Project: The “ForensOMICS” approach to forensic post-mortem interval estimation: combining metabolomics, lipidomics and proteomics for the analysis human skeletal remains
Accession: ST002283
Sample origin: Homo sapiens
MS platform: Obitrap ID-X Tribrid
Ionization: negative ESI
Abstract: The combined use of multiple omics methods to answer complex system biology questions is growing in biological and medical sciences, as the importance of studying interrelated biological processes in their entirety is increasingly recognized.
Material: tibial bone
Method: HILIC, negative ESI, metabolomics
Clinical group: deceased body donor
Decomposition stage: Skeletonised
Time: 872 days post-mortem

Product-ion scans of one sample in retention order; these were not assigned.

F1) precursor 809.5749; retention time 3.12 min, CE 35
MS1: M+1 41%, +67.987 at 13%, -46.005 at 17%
125.096 24
130.950 6
139.978 5
141.092 8
153.069 6
158.975 6
185.117 7
187.096 6
193.871 6
255.231 41
261.133 8
281.249 8
382.349 9
770.418 9
791.566 37
809.580 100

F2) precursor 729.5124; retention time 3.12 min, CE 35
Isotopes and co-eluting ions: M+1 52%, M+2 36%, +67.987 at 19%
219.208 8
281.249 100
287.199 8
295.227 15
327.217 11
345.229 26
406.466 8

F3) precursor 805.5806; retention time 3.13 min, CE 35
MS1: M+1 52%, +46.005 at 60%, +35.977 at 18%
111.081 6
115.906 5
127.945 5
158.975 7
165.040 7
166.000 4
223.027 15
239.059 8
250.994 6
255.231 7
281.247 11
295.227 7
314.214 5
381.173 6
423.779 7
534.787 6
596.341 7
627.518 43
667.101 6
722.229 6
759.614 20
805.580 100

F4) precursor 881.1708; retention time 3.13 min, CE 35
109.929 50
162.858 61
223.027 91
225.007 97
281.247 93
317.943 71
474.754 98
563.893 79
874.963 100

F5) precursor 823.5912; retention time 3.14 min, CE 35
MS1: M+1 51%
93.121 3
98.913 4
100.933 10
111.081 8
116.905 5
130.933 7
139.155 5
155.107 14
158.975 16
199.096 6
255.232 27
281.247 9
293.210 10
295.226 8
310.882 6
453.695 7
567.354 10
702.343 8
805.580 45
823.591 100

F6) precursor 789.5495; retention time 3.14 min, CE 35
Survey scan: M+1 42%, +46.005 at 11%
98.858 8
125.096 40
187.096 27
234.921 13
253.215 18
342.203 15
522.006 14
689.461 20
789.549 100

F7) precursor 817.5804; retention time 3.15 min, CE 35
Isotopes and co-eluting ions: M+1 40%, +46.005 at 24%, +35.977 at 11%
100.933 5
125.096 32
187.096 16
195.102 7
196.012 5
203.168 5
212.145 5
240.239 5
243.123 6
255.232 7
261.132 6
276.246 6
279.231 8
281.247 27
295.227 7
314.164 5
525.379 18
553.335 11
559.921 8
563.326 6
799.573 9
817.580 100

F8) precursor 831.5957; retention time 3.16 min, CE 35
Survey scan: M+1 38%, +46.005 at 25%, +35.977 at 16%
99.996 3
103.044 4
113.959 4
123.063 4
126.135 4
132.931 4
162.825 4
179.106 7
197.117 13
221.906 5
225.123 6
242.122 6
252.168 6
255.231 18
255.939 5
272.249 5
281.248 10
430.358 5
506.291 5
537.606 6
763.409 6
831.594 100

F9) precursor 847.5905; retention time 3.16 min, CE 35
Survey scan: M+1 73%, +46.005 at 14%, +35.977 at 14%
108.076 5
109.936 5
132.062 6
133.132 7
149.855 6
179.107 11
197.117 15
211.020 7
255.232 44
281.247 16
293.211 17
333.129 8
335.341 8
553.375 15
568.768 10
621.342 9
692.788 9
829.579 55
847.593 100

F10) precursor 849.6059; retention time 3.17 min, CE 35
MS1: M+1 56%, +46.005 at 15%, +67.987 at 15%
96.871 3
97.131 3
100.867 4
110.139 4
125.096 5
127.131 6
131.877 4
171.102 7
223.846 7
247.821 6
255.231 22
281.247 16
293.210 10
494.779 9
685.336 7
781.576 8
831.594 38
849.606 100

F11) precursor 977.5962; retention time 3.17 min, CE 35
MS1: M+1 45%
97.014 11
102.024 12
124.939 15
132.171 15
147.886 15
210.243 21
275.996 19
391.140 19
439.189 23
448.113 20
491.551 21
608.255 23
655.420 100
946.374 23

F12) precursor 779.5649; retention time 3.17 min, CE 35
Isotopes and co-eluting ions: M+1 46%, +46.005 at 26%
92.095 6
110.025 5
112.985 11
161.885 8
161.991 9
178.011 9
241.740 10
255.231 19
265.150 9
281.245 10
357.285 8
458.903 11
561.685 11
597.858 10
615.956 10
779.564 100

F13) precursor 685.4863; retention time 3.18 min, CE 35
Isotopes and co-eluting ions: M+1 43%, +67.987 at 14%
109.057 22
124.900 26
150.053 24
253.216 100
255.230 37
277.205 28
442.257 25
464.055 27
507.313 38
554.270 27

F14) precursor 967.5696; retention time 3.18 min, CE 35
105.888 32
149.982 42
239.032 48
309.987 56
655.420 100
664.942 63
798.891 61

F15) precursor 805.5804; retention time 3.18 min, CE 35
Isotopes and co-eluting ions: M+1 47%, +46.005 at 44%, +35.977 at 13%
100.933 3
111.081 5
112.985 3
115.036 4
135.180 4
144.039 3
144.844 4
220.031 4
221.050 4
255.231 12
281.247 15
326.390 5
340.314 6
416.748 6
627.519 38
657.628 6
738.552 5
759.613 15
805.580 100

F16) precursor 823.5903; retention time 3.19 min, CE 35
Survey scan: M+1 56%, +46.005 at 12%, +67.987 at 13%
99.008 4
100.933 7
111.081 5
115.920 6
118.893 5
143.831 5
146.962 6
155.107 10
158.974 6
166.956 6
171.066 6
171.102 8
199.058 6
226.185 6
255.231 31
261.264 7
295.226 8
509.254 8
662.673 7
718.244 8
805.580 50
823.591 100

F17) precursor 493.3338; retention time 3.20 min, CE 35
100.933 9
139.929 7
325.663 8
448.714 11
493.334 100

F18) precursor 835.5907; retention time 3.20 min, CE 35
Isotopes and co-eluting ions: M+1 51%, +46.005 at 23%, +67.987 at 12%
125.096 17
139.112 4
171.102 5
187.097 6
255.232 18
261.133 5
278.946 4
281.247 31
293.210 15
295.224 5
418.464 4
455.273 5
525.378 5
541.368 9
553.333 6
567.389 6
579.347 5
607.586 5
686.913 5
705.497 6
817.580 28
835.594 100

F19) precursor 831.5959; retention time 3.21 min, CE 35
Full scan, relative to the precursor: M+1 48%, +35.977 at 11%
89.911 3
94.041 2
95.896 2
103.061 3
121.068 4
144.982 3
162.172 4
171.101 4
179.107 6
179.165 4
197.117 9
255.232 16
281.247 12
295.226 7
390.803 7
831.595 100

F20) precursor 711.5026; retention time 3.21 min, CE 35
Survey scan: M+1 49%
136.825 26
184.196 31
192.903 27
255.234 31
281.249 100
301.222 29
631.087 29
706.610 29

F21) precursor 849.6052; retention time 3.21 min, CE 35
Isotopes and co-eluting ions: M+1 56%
100.053 3
122.123 4
149.183 4
155.107 12
161.878 5
171.101 11
197.117 7
225.112 8
255.231 16
265.308 5
281.247 19
292.775 5
293.211 11
295.225 9
831.595 48
849.606 100

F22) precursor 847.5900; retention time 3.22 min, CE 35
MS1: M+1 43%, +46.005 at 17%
94.933 5
94.945 5
124.021 7
140.132 9
161.096 8
167.100 9
197.118 14
255.231 41
281.247 24
338.932 10
375.847 11
694.709 10
694.774 13
829.581 42
847.596 100

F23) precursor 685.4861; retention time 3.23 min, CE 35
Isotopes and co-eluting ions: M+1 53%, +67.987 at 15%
84.947 31
253.216 91
255.231 100
389.775 36
507.317 45
597.794 31

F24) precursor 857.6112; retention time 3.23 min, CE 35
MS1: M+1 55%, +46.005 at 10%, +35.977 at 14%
98.870 3
104.133 3
122.081 4
145.928 6
158.974 6
161.096 6
170.928 5
179.107 10
197.117 13
204.841 6
239.116 5
255.231 7
281.247 32
295.226 16
387.347 6
426.927 6
620.008 6
857.610 100

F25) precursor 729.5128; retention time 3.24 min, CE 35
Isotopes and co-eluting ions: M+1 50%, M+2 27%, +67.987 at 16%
89.015 10
193.127 9
281.249 100
295.228 12
311.224 10
327.219 30
345.229 15
619.044 11

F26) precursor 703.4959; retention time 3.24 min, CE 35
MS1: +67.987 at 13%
120.860 12
177.166 13
182.089 11
210.863 11
255.233 100
327.217 13
585.648 12
612.858 12

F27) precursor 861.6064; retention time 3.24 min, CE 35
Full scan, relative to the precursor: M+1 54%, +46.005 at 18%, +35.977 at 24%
99.961 7
104.918 8
109.144 9
139.112 10
163.903 10
176.187 9
254.309 11
255.232 30
272.807 11
281.247 41
293.211 17
567.388 26
570.350 14
592.991 14
704.193 12
793.582 13
843.594 37
861.606 100

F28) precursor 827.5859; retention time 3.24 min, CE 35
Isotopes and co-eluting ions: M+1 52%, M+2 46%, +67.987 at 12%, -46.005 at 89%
100.933 56
109.025 15
115.920 32
125.096 87
158.975 66
162.959 24
171.839 20
187.096 48
255.231 100
283.066 30
617.328 27
732.509 29

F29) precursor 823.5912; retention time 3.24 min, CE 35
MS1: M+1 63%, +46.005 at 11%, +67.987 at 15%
111.997 6
112.985 7
115.920 8
123.025 7
125.096 12
131.983 7
132.144 7
155.106 22
157.999 7
158.974 8
159.068 8
171.102 8
199.096 11
225.110 9
255.231 49
289.902 8
293.210 17
315.149 9
346.667 11
785.566 9
805.579 88
823.594 100

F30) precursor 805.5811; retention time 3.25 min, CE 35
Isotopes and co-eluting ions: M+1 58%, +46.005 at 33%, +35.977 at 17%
99.008 3
100.933 4
111.081 4
119.054 4
125.097 6
142.921 4
155.107 13
171.101 5
182.981 5
227.851 5
253.216 7
255.232 14
270.255 6
281.247 10
296.830 6
383.012 6
526.617 6
627.518 47
759.614 14
805.579 100

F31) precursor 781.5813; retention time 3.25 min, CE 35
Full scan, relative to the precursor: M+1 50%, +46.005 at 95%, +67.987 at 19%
85.032 3
100.933 6
110.051 3
111.081 4
111.146 3
112.985 4
136.124 5
171.101 6
193.778 7
255.231 16
269.210 6
298.188 6
313.236 9
781.578 100

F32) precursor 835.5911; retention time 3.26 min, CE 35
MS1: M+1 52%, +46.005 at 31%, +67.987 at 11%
125.096 19
141.091 8
167.106 6
185.117 10
212.805 7
251.056 6
255.232 24
281.247 23
293.209 7
303.142 7
308.699 7
405.697 7
434.666 7
447.108 8
472.064 7
524.652 6
541.373 9
553.536 7
594.482 7
699.558 9
817.579 47
835.594 100

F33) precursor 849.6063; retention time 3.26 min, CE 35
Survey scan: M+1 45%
112.985 4
155.107 10
169.145 4
171.101 4
197.118 6
199.096 4
217.106 7
241.107 4
253.215 5
255.231 18
281.247 18
283.935 4
287.741 4
293.211 7
295.226 8
297.242 6
319.112 4
555.390 9
590.947 6
799.086 4
831.596 39
849.606 100

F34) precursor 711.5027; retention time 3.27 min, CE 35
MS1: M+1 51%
86.074 24
166.200 21
249.218 20
254.741 20
255.233 22
279.233 29
281.249 100
398.030 21

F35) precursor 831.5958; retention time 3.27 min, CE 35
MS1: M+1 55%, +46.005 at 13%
125.097 27
155.107 65
167.956 17
171.101 25
217.107 25
225.112 37
255.232 51
260.319 26
269.011 28
275.138 23
281.247 100
295.227 39
307.189 24
338.910 24
393.322 24
432.238 27
464.727 24
555.392 30

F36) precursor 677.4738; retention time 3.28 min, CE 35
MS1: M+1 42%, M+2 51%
204.001 10
246.187 12
264.071 11
402.680 12
409.310 47
471.265 100
525.755 11
607.323 12

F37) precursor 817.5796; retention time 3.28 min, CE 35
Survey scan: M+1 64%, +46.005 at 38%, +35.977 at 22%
93.089 5
100.933 9
115.920 9
125.096 21
149.110 6
158.974 11
200.184 10
281.247 15
293.210 15
572.928 8
817.579 100

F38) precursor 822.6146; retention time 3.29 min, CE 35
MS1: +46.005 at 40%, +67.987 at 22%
98.133 3
112.985 5
125.096 12
128.973 4
158.975 5
161.187 5
172.815 5
260.732 6
281.246 7
282.250 7
297.241 10
298.245 7
595.105 6
615.371 7
629.928 6
781.142 7
804.574 8
822.611 100

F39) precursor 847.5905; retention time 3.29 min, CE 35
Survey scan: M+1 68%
89.963 14
109.919 15
125.096 24
142.940 22
224.263 25
240.950 24
255.231 83
258.980 28
281.247 100
293.211 43
312.126 30
498.605 33
534.124 28
615.273 32
622.718 29
642.099 29
829.583 60

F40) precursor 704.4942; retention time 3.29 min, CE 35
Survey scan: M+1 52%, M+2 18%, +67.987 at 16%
221.996 32
238.747 38
255.234 100
256.237 50

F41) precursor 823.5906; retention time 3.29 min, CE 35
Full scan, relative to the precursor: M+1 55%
100.933 8
125.096 8
155.107 18
158.975 17
171.101 10
181.121 9
187.096 12
220.948 9
225.111 10
253.216 8
255.231 45
273.191 8
281.246 10
293.211 9
374.882 9
383.025 8
443.109 9
477.551 10
529.372 17
725.487 11
805.579 72
823.596 100

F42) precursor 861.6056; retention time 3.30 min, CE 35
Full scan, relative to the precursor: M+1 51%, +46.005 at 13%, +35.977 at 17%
92.980 5
99.965 6
125.096 18
167.107 16
179.043 9
185.117 24
186.043 11
191.945 11
211.096 11
229.107 13
255.231 14
267.803 9
281.247 39
289.275 9
293.210 33
567.389 16
579.350 28
758.456 14
801.544 12
843.594 66
861.609 100

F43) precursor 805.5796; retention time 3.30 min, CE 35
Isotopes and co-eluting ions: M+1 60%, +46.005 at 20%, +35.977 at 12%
100.933 2
103.113 2
109.974 2
120.164 2
123.056 3
138.029 3
141.018 3
155.107 5
171.102 3
183.853 4
255.232 8
281.248 5
511.361 5
527.358 4
627.518 26
759.614 18
805.579 100

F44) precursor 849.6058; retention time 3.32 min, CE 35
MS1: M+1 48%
112.985 9
155.107 11
179.107 9
197.117 8
217.107 11
243.122 8
247.251 8
255.231 50
281.247 24
293.210 16
295.226 22
297.241 7
377.708 6
430.392 7
432.447 7
553.369 9
555.385 14
567.350 12
725.768 8
795.567 8
831.597 87
849.606 100

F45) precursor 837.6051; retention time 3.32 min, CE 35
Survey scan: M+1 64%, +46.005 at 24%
115.897 2
115.920 3
119.150 3
125.096 12
145.163 3
165.004 4
169.123 5
194.092 3
230.157 5
255.231 14
281.247 10
360.961 4
361.000 4
554.330 5
670.732 5
804.597 4
819.590 18
837.605 100

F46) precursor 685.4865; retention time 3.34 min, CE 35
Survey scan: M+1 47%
92.038 10
110.092 10
121.126 11
155.107 25
174.955 17
195.847 12
209.117 24
255.231 100
277.135 11
281.246 12
327.214 11
486.117 12
507.316 21
639.412 14

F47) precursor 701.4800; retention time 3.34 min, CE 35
179.160 13
212.965 13
228.848 13
255.233 100
333.694 13

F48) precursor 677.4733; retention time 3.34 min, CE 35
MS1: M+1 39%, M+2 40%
82.870 13
409.310 41
471.265 100
531.819 15

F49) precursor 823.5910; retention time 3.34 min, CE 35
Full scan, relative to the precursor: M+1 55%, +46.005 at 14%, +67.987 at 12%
96.966 4
109.001 5
112.985 15
119.008 5
124.895 6
125.096 12
129.102 5
155.106 9
158.975 11
171.102 9
179.128 7
192.083 6
194.072 7
251.807 8
255.232 36
281.247 14
293.211 12
558.271 9
582.382 8
805.579 54
823.602 100

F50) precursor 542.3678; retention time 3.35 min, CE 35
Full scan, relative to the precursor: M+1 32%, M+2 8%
162.890 96
164.918 94
216.255 95
289.159 100
304.785 99
414.382 93

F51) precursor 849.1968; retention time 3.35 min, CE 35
90.981 28
93.071 26
100.104 29
116.155 33
125.097 44
178.865 41
197.116 40
244.915 53
255.232 100
278.142 55
296.977 53
341.091 48
378.249 51
585.128 53
703.993 51
831.600 70

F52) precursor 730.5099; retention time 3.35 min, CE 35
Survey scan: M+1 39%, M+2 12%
85.040 7
125.835 7
125.862 8
180.177 8
281.249 46
282.252 54
283.265 20
284.267 14
351.855 9
375.239 15
406.176 8
431.821 8
462.288 63
552.339 76
566.157 9
594.385 54
684.436 100

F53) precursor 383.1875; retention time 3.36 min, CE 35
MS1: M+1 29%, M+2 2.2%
84.938 4
99.925 14
100.933 8
115.920 4
116.928 42
253.252 1
316.870 1
321.187 1
339.198 3
353.177 1
371.188 2
383.188 100

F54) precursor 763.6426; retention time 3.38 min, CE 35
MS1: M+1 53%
93.904 4
113.024 3
121.841 3
121.947 4
127.076 6
132.055 4
137.060 34
155.070 9
191.110 5
193.086 6
229.145 6
255.231 8
281.283 7
283.262 22
341.304 52
419.351 100
445.814 5
459.816 5
479.371 11
579.079 6
627.519 52
717.568 28

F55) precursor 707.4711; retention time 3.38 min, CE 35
82.062 14
99.009 100
110.971 13
213.144 15
255.233 40
281.249 25
389.680 16
451.513 14
643.460 28

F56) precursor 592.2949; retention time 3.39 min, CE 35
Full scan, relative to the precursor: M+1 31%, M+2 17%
106.883 7
110.975 13
226.018 14
251.998 16
283.263 23
284.267 7
357.084 7
462.271 9
548.305 19
551.289 8
592.295 100

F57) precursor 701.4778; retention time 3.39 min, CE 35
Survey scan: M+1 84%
126.833 6
141.092 6
195.102 5
213.113 9
255.233 100
299.095 6
307.191 7
325.203 6
327.382 5
343.214 5
421.333 8
459.253 5
525.380 6
552.954 5
654.325 5
701.475 6

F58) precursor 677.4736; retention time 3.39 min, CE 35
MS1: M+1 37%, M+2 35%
122.997 93
165.802 100
171.195 85
208.214 100
345.888 96
374.092 92

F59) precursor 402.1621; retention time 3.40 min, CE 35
64.939 36
172.109 37
234.979 42
395.366 37
398.385 36
402.162 100

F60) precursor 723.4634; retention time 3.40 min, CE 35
99.008 69
120.095 36
125.097 100
163.935 39
187.098 61
227.202 44
255.233 38
269.213 52
293.773 36
573.469 41
